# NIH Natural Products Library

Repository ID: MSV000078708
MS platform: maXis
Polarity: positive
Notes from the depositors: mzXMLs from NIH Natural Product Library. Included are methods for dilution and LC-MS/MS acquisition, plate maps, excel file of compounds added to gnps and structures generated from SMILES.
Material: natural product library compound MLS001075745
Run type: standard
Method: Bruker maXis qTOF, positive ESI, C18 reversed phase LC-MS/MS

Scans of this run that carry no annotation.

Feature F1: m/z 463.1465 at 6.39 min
m/z,rel. int.
110.9241,67
114.1374,69
135.0854,77
161.0919,88
211.2633,73
215.0874,85
233.1154,88
241.9832,69
243.1177,73
244.1335,65
251.9067,71
257.0851,81
265.0861,71
295.0217,87
311.0267,65
313.0165,69
318.0970,65
321.2391,100
337.1740,73
354.4196,85
357.1375,77
365.1444,85
377.1918,87
378.1781,67
383.1508,75
384.1582,75
385.1770,77
404.1864,71

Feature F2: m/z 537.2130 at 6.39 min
m/z,rel. int.
128.9503,55
130.9628,41
133.0873,63
135.0160,56
172.9582,60
174.9542,47
205.1322,51
206.0054,38
242.9186,38
243.9408,35
246.1122,32
319.2233,37
346.9061,58
365.1596,45
371.1685,100
383.0394,29
393.1077,32
411.1505,49
419.1840,28
423.1828,69
433.1945,50
446.3582,40
455.2364,22
479.1096,32
481.1680,31
533.3137,22
535.3241,51
535.3563,37

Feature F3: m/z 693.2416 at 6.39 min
m/z,rel. int.
112.0674,28
176.0553,52
179.7799,60
247.0530,47
250.1754,38
281.8968,33
294.1540,50
347.1656,36
359.1451,30
371.1628,100
374.1674,39
385.1613,36
385.2863,30
389.1637,46
396.1996,40
447.9491,39
450.8223,33
461.8038,33
478.9658,36
481.9542,30
563.1070,39
604.3683,36
633.7463,39
667.7708,52
668.0742,29
687.7446,34
690.4980,31
691.3403,35

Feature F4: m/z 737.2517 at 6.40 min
m/z,rel. int.
100.8987,83
128.9571,54
196.9851,62
287.0967,42
326.9288,65
337.1923,62
365.1711,83
371.1568,58
372.1681,100
373.1517,46
376.2569,58
378.0465,71
389.1872,79
412.1888,83
439.1509,62
457.2473,73
459.7915,81
536.7711,65
537.3937,50
589.7740,44
612.0598,63
612.9907,44
693.4875,56
694.9769,88
705.8168,62
719.6849,46
731.9154,44
734.3075,94

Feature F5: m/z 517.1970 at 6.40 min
m/z,rel. int.
108.0191,96
115.0172,82
134.9789,68
158.0547,82
158.9668,84
224.7886,74
237.1190,94
275.9764,78
284.1163,56
288.0347,72
349.1855,98
367.9447,80
371.9220,100
372.1639,64
379.1730,54
388.9552,88
400.9554,64
430.4024,60
435.1888,76
439.0921,90
456.1281,64
460.2008,62
468.1248,70
482.3426,88
488.2177,98
497.2966,76
509.8241,96
514.1384,62

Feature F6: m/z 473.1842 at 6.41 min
m/z,rel. int.
142.9528,63
152.8979,35
172.9528,49
219.0575,49
230.0802,45
230.9535,71
242.0077,63
249.1311,57
256.2558,49
262.9998,84
305.1500,100
339.1501,29
340.9374,71
364.6954,65
367.1396,51
369.1368,59
372.3866,84
378.9987,76
385.8761,41
401.2025,69
412.1596,96
425.1252,80
426.2118,94
458.3369,57
461.4441,47
463.7943,65
471.2693,53
471.4854,69

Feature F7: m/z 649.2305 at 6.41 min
m/z,rel. int.
135.0020,87
194.1099,98
207.1551,62
235.0490,79
240.9253,60
252.8961,69
272.1610,62
288.9237,75
291.0963,77
330.8917,62
334.8534,81
353.8948,92
371.1682,88
375.2110,81
422.8221,75
424.7683,94
427.9491,63
439.1588,75
495.0932,90
509.2625,77
531.2605,63
539.0369,67
542.9161,60
563.0025,83
580.2468,83
585.0509,100
600.8255,73
606.9097,65

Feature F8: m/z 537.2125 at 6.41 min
m/z,rel. int.
113.8759,75
133.0757,100
145.0833,75
163.9742,16
172.9475,59
177.0998,89
242.8848,61
308.0290,82
325.1567,68
371.1537,45
384.9774,36
389.1279,75
389.1593,48
419.2569,64
434.2261,63
473.3239,80
492.5192,70
530.2426,27
535.3281,79

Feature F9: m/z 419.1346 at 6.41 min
m/z,rel. int.
142.0547,85
149.0192,83
165.0796,48
184.9886,46
187.0680,63
217.8867,63
237.1650,56
257.0083,100
258.9487,65
260.1350,70
293.1373,78
297.0692,50
333.1620,63
342.2506,61
356.1298,80
358.1345,52
376.1523,48
417.2502,46
417.2949,54

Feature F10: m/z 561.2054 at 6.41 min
m/z,rel. int.
99.0736,50
156.9856,45
282.1438,9
287.9739,37
288.9237,46
292.8954,100
320.8643,62
332.2435,61
371.1547,88
416.7015,59
441.2550,73
444.2410,77
448.9939,52
453.7975,41
475.9472,71
479.8238,70
513.1821,50
559.3674,46

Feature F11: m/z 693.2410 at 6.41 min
m/z,rel. int.
104.8754,73
128.9547,58
133.9749,46
136.0145,63
311.3037,68
330.9352,40
366.1450,51
371.1597,100
372.1600,36
387.9470,41
421.2275,42
429.8534,56
445.7693,46
467.1995,46
490.7187,27
494.2123,56
514.8336,40
544.0761,49
546.7302,41
549.2274,49
550.8284,42
551.1694,40
552.0670,31
582.3821,33
627.2189,37
649.4338,49
690.5234,44
691.4966,63

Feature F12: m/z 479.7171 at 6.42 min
m/z,rel. int.
101.0746,15
106.1204,3
114.8507,12
120.9532,9
122.9555,13
124.1190,17
132.9632,15
133.9703,5
144.9539,16
165.9015,13
172.9550,100
172.9920,11
173.1125,5
173.9614,40
174.9536,86
175.0057,16
175.9485,17
176.9516,15
286.9615,12
295.2265,17
318.1961,16
346.0425,17
367.2006,13
371.1783,15
419.2243,13
441.3052,11
477.7943,13

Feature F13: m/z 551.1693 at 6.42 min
m/z,rel. int.
156.0792,92
233.0969,27
234.9938,19
244.9705,56
264.9400,62
268.1471,62
272.1511,87
272.8871,98
291.3307,33
303.1373,96
312.1822,65
313.1676,62
332.1606,65
345.2285,67
365.9507,17
378.1544,69
385.1805,77
419.1713,79
438.2250,81
473.3715,71
498.9535,58
507.3151,100
531.1321,67
538.3024,92
548.2716,73
549.3673,56

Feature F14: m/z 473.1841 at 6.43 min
m/z,rel. int.
155.9947,96
158.9618,25
172.9501,63
250.9848,55
277.1879,49
283.9017,43
285.1136,80
305.1539,82
321.1425,100
326.1301,31
326.8061,76
333.0857,63
346.7241,76
350.2723,59
351.2452,27
359.1522,45
370.1508,61
387.1438,76
394.3157,94
394.4541,37
405.1469,71
425.8149,74
429.3295,55
448.7704,90
467.3211,51

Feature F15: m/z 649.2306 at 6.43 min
m/z,rel. int.
142.0619,37
145.1121,31
226.9502,42
280.1915,52
333.2274,48
336.9142,46
339.1464,33
340.0413,40
344.9216,32
347.1912,33
347.7811,36
369.1636,46
371.1631,100
373.1820,35
376.2449,46
377.7907,37
411.2469,31
419.1708,44
432.2170,36
464.7806,31
498.1758,39
549.2880,40
562.1386,33
565.1343,34
617.8682,52
635.2095,32
643.4324,41
647.4370,38

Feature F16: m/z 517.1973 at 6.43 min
m/z,rel. int.
115.0193,63
133.0343,65
143.0092,55
144.0161,73
154.8285,67
158.9543,86
161.0261,80
181.0736,59
231.9194,65
315.1961,61
337.1079,73
339.1391,25
358.1458,57
366.3049,76
371.1509,86
372.1639,47
409.2675,100
430.2703,25
461.3928,71

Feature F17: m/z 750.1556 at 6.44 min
m/z,rel. int.
175.0425,25
247.0464,34
334.0671,30
339.1684,32
371.1540,24
385.1844,36
409.1588,22
441.2342,23
441.2760,28
461.2774,25
465.1111,30
469.3400,34
481.7745,24
521.1662,28
610.1206,24
631.4180,23
653.3328,50
655.3256,23
693.3872,24
694.3467,41
695.3692,22
709.3757,100
710.3793,61
710.4503,28
711.3865,73
712.3760,27
713.3658,24
737.2549,27

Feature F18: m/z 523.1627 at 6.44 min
m/z,rel. int.
157.0948,5
160.0873,100
161.0871,13
228.1482,3
239.1750,5
271.1549,31
272.1557,8
299.1526,4
398.2547,7

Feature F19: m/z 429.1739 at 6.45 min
m/z,rel. int.
105.8621,11
156.0890,13
247.2339,23
287.1467,23
308.0322,19
311.2937,100
311.8786,7
312.3085,23
315.1534,30
316.2461,9
318.8174,8
323.8514,9
371.1634,21
382.1043,20
407.7185,30
408.9129,18
423.4890,23
427.3190,19

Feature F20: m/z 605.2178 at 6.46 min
m/z,rel. int.
121.1041,85
127.0339,87
133.9840,93
181.0627,76
226.9480,59
227.1250,72
264.9625,61
335.0680,59
335.2538,48
339.3037,50
371.1736,65
372.1712,72
379.2076,80
390.1765,76
405.3388,70
448.1841,85
474.1248,70
477.3720,52
478.0636,96
506.3379,100
517.0166,74
517.1750,59
537.3972,76
565.7585,39
580.3277,43
592.3082,67
595.3006,37

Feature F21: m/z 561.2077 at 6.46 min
m/z,rel. int.
107.9653,29
121.0691,20
123.9372,23
127.1528,18
135.0042,29
183.0096,25
220.9466,17
281.8695,23
282.3040,20
293.1709,100
295.2023,18
310.8821,21
314.9167,19
342.2614,18
345.1949,23
350.9577,24
380.1111,18
387.1396,17
397.2137,20
403.2059,18
404.3297,17
452.7843,19
465.2437,17
512.1496,19
512.9156,23
513.2086,25
553.8449,22
555.0540,19

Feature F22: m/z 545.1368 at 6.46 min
m/z,rel. int.
107.0305,13
125.1098,11
160.0878,16
181.0440,11
182.0719,33
187.0542,13
218.1486,13
219.9921,17
229.1662,19
230.1647,15
231.1711,13
247.1641,13
247.2152,15
261.1526,57
262.1623,12
293.1371,16
305.1606,13
312.9596,13
321.2599,17
322.2452,14
339.1241,17
357.1368,12
371.1674,21
386.2404,100
387.2333,35
409.2752,23
496.7016,17
543.1568,12

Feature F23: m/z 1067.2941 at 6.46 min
m/z,rel. int.
158.9541,10
186.0946,10
226.9470,12
229.1270,14
229.1650,14
233.9361,10
261.1511,11
293.1302,18
371.1736,13
386.2402,100
387.1424,10
387.2424,29
408.6674,10
421.2456,10
493.7386,11
545.3170,61
546.3203,39
547.3162,15
617.0961,12
625.2411,11
631.8726,11
696.9444,10
719.3098,11
729.9499,10
751.4154,10
759.0180,11
788.2066,10
852.9899,11

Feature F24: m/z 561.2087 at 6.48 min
m/z,rel. int.
181.0334,43
215.8964,74
216.9095,79
236.9872,81
241.9148,64
259.0928,67
274.9095,71
293.1729,62
294.1605,59
339.1390,47
345.2136,53
367.0404,64
371.1626,83
373.1628,53
378.2125,100
380.9268,65
393.1980,34
394.1576,76
404.3060,65
411.7434,34
419.2731,50
446.8330,45
481.9361,65
540.5998,81
542.3736,43
553.2272,50
559.3861,52
559.4614,76

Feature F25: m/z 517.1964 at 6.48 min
m/z,rel. int.
105.0059,68
105.0202,31
140.9538,23
143.0178,100
144.0185,24
151.1116,28
160.0905,26
175.9574,24
183.0636,33
188.8087,22
198.0170,20
243.8814,24
272.1511,31
274.8897,20
317.2311,20
329.9583,27
344.9770,27
355.6980,25
363.1463,46
372.1600,22
390.2987,22
398.9652,26
400.2463,20
406.0046,29
435.2428,22
457.7618,27
514.1970,26
514.8380,23

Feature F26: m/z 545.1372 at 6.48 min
m/z,rel. int.
142.9385,49
160.0905,46
179.0785,28
182.0664,44
183.0690,38
215.1192,31
218.1541,50
226.9122,29
229.1703,52
240.9253,36
247.1872,44
261.1577,31
267.1377,36
272.1084,56
277.1547,26
293.1748,23
294.2356,31
343.2122,33
371.1509,26
374.0052,30
375.2611,29
386.2383,100
400.3339,40
463.1858,31
464.1415,39
541.8500,39
542.8702,38
543.3853,31

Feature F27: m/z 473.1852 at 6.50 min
m/z,rel. int.
116.0548,55
128.9503,75
168.0258,67
194.0990,100
205.9453,62
219.1402,80
233.8512,58
241.1881,57
259.1251,55
265.2124,67
291.0965,43
296.8670,83
297.0042,45
302.9054,77
351.7231,28
371.1656,60
373.4400,27
403.1826,47
406.2857,58
427.2498,85
435.0729,67
465.4892,73
469.4093,27
473.1900,58

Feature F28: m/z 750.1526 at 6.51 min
m/z,rel. int.
215.9639,13
271.0722,18
333.0605,13
336.2572,12
374.9607,14
395.9262,15
420.2032,13
431.1091,14
441.2930,11
478.1732,13
515.8143,11
521.2302,13
522.2167,13
537.4047,11
614.8200,14
652.0490,13
654.3176,13
656.3149,16
693.3470,12
694.3558,15
705.0395,15
707.6843,17
709.3830,100
710.3775,56
711.3761,53
712.3873,19
713.4034,14
714.4031,18

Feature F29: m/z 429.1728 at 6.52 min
m/z,rel. int.
131.8386,36
159.7983,66
184.8017,41
203.9817,36
228.8468,36
248.1516,51
255.3101,35
270.2726,38
276.1910,39
311.2907,100
312.1255,30
312.2839,51
339.2192,53
343.1270,31
346.7532,47
371.1082,12
371.1780,63
385.1800,41
409.2147,42
427.2571,28
427.3106,45
427.3394,55

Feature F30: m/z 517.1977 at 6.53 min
m/z,rel. int.
105.0037,69
133.0342,65
133.9862,63
143.0129,100
143.0288,63
159.1071,56
179.9930,53
259.1085,74
329.2172,71
372.1424,35
411.0688,56
421.8276,29
445.1302,53
470.1460,55
501.2718,19

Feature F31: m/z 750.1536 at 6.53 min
m/z,rel. int.
129.9913,12
147.9572,14
171.9541,12
191.1375,12
269.8769,17
271.1011,14
315.0508,12
371.1658,20
375.0216,15
400.9509,14
441.2252,18
475.2607,14
485.1873,13
621.2708,14
665.1230,13
681.7017,12
693.3486,19
694.3306,15
695.3525,12
696.3558,26
709.3744,100
710.3782,81
711.3817,46
711.7815,12
711.9408,13
712.3637,17
712.4010,22
736.2977,13

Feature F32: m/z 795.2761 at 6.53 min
m/z,rel. int.
107.9673,64
184.0692,51
191.1155,61
191.9225,53
216.9121,39
230.0286,39
310.8996,53
314.9696,68
324.0125,47
325.1958,58
354.8160,59
355.2599,100
371.1492,61
385.1721,58
422.9116,50
438.3161,50
463.2452,42
474.2547,45
515.1219,48
527.1666,41
537.3970,65
689.9003,56
703.0049,56
709.3834,45
709.5213,39
720.3294,48
747.3071,61
777.0372,51

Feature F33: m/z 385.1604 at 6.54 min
m/z,rel. int.
186.2140,73
229.0396,83
242.1189,69
256.0038,94
297.2815,67
298.1125,46
324.3200,100
364.3263,73
383.0112,58

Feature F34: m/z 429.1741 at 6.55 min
m/z,rel. int.
100.9685,33
127.8270,38
140.1374,51
156.9456,26
172.8951,35
190.9918,26
192.2067,45
203.0760,35
206.2646,32
213.9356,40
219.2106,31
256.0072,34
272.8902,41
307.2678,38
307.3515,27
311.2917,100
312.2999,35
313.3013,28
341.2386,38
360.9420,33
375.1067,41
377.0210,35
385.1294,51
398.3093,36
405.2668,30
406.3854,35
408.2412,42
412.1229,42

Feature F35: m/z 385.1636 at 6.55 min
m/z,rel. int.
101.9930,39
123.1209,55
126.8545,35
128.0747,100
160.9603,56
163.1595,58
181.0440,30
189.0330,24
220.1073,40
256.8550,47
275.1866,26
276.9359,39
286.2605,33
324.3137,24
345.1427,38
374.0243,34
381.1635,5
382.8985,31

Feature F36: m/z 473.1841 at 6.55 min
m/z,rel. int.
133.0848,100
137.1355,83
148.9346,70
150.0881,32
175.0766,26
179.0704,77
205.1860,68
221.1420,81
285.2713,62
315.1500,45
317.9829,62
351.1405,77
353.1723,85
365.1514,72
388.1624,68
433.9646,62
434.2299,40
443.3225,77

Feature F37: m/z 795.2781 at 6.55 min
m/z,rel. int.
105.0711,54
107.9653,55
128.9569,73
133.9840,76
184.8829,54
199.1500,100
215.1833,63
273.8676,58
291.0893,55
317.2274,84
355.2564,84
371.1596,75
373.1703,49
437.2046,48
537.3919,58
540.9790,48
579.7287,51
593.4569,55
601.0983,91
621.1323,58
643.0180,49
668.8655,49
699.1636,70
711.3679,52
714.3702,51
719.0858,66
727.5360,52
793.5914,63

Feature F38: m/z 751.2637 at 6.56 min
m/z,rel. int.
156.9481,11
195.1177,10
219.0927,11
220.9822,12
258.0749,11
318.9134,10
387.2152,10
401.6888,11
444.2491,11
448.6773,13
449.1627,13
465.7978,12
472.1552,11
476.8982,11
600.9178,11
631.4175,12
669.6687,10
693.3356,12
694.3175,19
694.3640,11
695.3409,24
695.3492,17
696.3423,12
700.0217,10
709.3806,100
710.3735,23
711.3760,53
711.6545,10

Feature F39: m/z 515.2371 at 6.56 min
m/z,rel. int.
101.9468,38
105.0752,65
128.9569,39
133.0320,100
143.0120,92
144.0208,32
154.1234,35
185.0264,38
197.1161,40
230.1441,92
262.8480,47
265.0338,35
265.0778,51
270.2041,48
278.2225,47
293.1064,47
327.1905,49
342.2520,33
343.1199,44
343.2697,37
357.2422,42
367.0555,49
371.1430,40
371.1698,38
385.2115,37
405.1506,40
427.8253,34
447.2872,39

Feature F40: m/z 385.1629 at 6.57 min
m/z,rel. int.
110.0725,62
115.9390,38
119.8590,77
122.0963,62
130.0623,45
143.9803,48
145.0474,83
149.1266,43
163.9793,82
178.0758,8
202.0366,48
239.1769,65
247.1340,60
284.2505,54
285.6986,52
309.1233,46
383.1598,29
383.3078,100
385.1609,68

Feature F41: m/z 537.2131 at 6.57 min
m/z,rel. int.
120.0814,73
149.0148,25
172.9187,73
197.1330,71
215.9345,65
226.9512,67
244.8895,92
256.8839,74
307.2122,78
310.1074,63
316.8732,71
353.0678,80
363.1691,86
369.1521,61
369.2148,90
370.2083,100
371.1666,67
391.9795,88
409.2112,47
426.7930,63
433.9441,69
441.0335,96
445.0006,49
464.1244,39
467.1134,47
479.3313,80
516.3521,71
530.0043,49

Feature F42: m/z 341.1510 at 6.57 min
m/z,rel. int.
102.0916,95
134.9997,79
191.1075,95
232.1740,98
302.1540,93
313.1394,62
323.2610,100
324.1665,98

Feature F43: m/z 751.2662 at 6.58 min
m/z,rel. int.
271.1506,20
305.2130,22
314.1828,20
331.2032,21
387.1869,22
399.8323,22
453.4118,24
473.2897,20
489.1856,26
502.8333,24
521.2480,20
551.4125,19
570.4316,19
610.8681,21
632.4203,19
637.2628,21
637.7804,19
639.2690,22
653.3323,22
693.3514,51
694.3525,26
695.3093,27
709.3847,100
710.3829,71
711.3754,71
712.3954,47
713.3852,24
749.1156,22

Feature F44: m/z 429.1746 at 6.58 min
m/z,rel. int.
158.9568,87
177.1183,100
225.0363,93
234.0398,70
258.9199,76
311.2919,74
328.3731,54
385.1766,43
426.6573,43

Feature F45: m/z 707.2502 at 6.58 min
m/z,rel. int.
129.9828,67
135.0066,56
161.0261,70
169.0618,90
191.0139,59
273.1798,72
322.9109,56
323.1435,66
357.1447,82
369.1980,84
371.1589,79
372.1562,67
443.3270,72
463.0402,84
513.3760,66
538.4133,89
542.8976,62
551.4265,66
581.2108,66
613.4583,62
613.9760,100
656.6567,62
670.8904,61
701.1759,57
701.6450,59
704.7272,61
705.4402,59
705.5694,66

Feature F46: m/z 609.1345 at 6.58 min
m/z,rel. int.
123.1144,71
214.1163,100
235.1250,73
243.0802,77
262.2193,62
322.9104,54
324.8840,73
351.1892,60
358.1383,71
371.1491,71
372.1639,79
373.1974,35
385.1727,62
390.3774,33
391.8101,42
394.8653,29
396.0407,42
396.6668,33
397.2616,23
397.3528,58
409.7549,40
480.1595,56
565.1012,52
603.2428,42
606.3950,75
606.4442,73
606.9833,79
607.4343,56

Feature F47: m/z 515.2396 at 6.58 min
m/z,rel. int.
135.0043,38
143.0178,66
145.0234,18
154.9648,18
174.0738,47
185.0320,33
230.1346,100
265.0988,29
309.8130,28
311.3107,28
327.1994,26
327.3640,17
339.0034,29
342.2543,28
342.2838,40
343.2197,32
345.2173,36
358.0103,21
368.4374,24
371.1657,26
372.1600,36
398.3255,32
419.3017,27
433.1775,35
452.2259,29
455.2317,44
497.2878,24
513.4255,24

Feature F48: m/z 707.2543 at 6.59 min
m/z,rel. int.
107.9591,42
156.9482,49
186.0458,46
190.1155,44
210.1074,50
232.1073,66
234.8809,42
256.9731,50
302.9813,55
305.1817,56
310.2055,42
318.8958,60
349.1780,71
392.2908,44
403.1902,49
437.1257,52
487.7603,51
506.2263,61
511.7852,49
516.3746,54
525.3044,100
537.3838,52
547.3678,42
558.1064,49
563.0260,45
624.3709,54
635.8315,60
681.2764,66

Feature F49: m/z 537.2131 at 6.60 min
m/z,rel. int.
164.0838,61
184.0775,100
219.0840,65
250.1819,56
251.1267,71
252.8771,63
270.7345,23
282.2875,63
297.2509,47
349.3565,48
369.2094,61
385.1687,61
399.1083,52
517.4289,48
533.8417,23
535.3649,56

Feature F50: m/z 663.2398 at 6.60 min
m/z,rel. int.
261.1440,60
266.1530,60
288.9271,80
309.1888,89
349.1854,69
358.1382,67
363.9659,60
371.1624,75
374.8718,67
377.1565,69
377.3188,78
378.8436,73
394.3315,65
423.0431,67
436.2066,62
469.1200,62
471.2477,87
481.2599,58
482.2567,78
487.4790,67
571.7585,100
589.5171,73
591.8728,60
600.4205,60
600.6302,69
614.5333,60
625.1520,73
629.7295,78

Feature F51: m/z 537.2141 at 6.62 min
m/z,rel. int.
149.1292,87
172.9608,89
173.0760,55
195.0290,74
220.9352,83
230.0200,40
232.0863,60
250.1691,30
292.9809,100
297.2341,77
326.0333,83
328.0453,68
364.2474,11
383.1406,77
418.1984,72
444.2834,64
471.2352,32
471.3389,34
475.4788,36
496.3428,91
498.7539,43
518.6752,98
534.3160,79
535.3194,74
